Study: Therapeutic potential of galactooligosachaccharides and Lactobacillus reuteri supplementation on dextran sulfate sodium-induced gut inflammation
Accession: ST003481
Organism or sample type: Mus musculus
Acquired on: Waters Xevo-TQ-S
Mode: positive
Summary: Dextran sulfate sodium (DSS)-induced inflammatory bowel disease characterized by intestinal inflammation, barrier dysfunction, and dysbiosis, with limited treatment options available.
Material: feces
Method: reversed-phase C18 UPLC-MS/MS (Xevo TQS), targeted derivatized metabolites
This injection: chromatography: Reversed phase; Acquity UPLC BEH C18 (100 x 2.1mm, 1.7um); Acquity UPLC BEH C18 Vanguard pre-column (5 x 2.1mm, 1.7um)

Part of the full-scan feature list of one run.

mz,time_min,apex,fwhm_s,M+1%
273.000,1.60,6.3e3,2,-
121.900,1.66,1.2e6,2,-
267.000,1.88,2.0e6,9,-
272.000,1.95,1.6e4,3,-
273.000,1.98,2.9e3,3,-
121.900,2.00,7.9e3,5,-
276.100,2.04,6.0e7,9,-
278.000,2.04,2.8e2,3,-
272.000,2.13,1.6e4,3,-
121.900,2.15,7.9e3,3,-
267.000,2.22,6.9e4,3,-
121.900,2.24,3.3e3,2,-
272.000,2.28,3.1e3,1,-
267.100,2.31,7.5e5,7,-
272.000,2.36,3.5e3,3,-
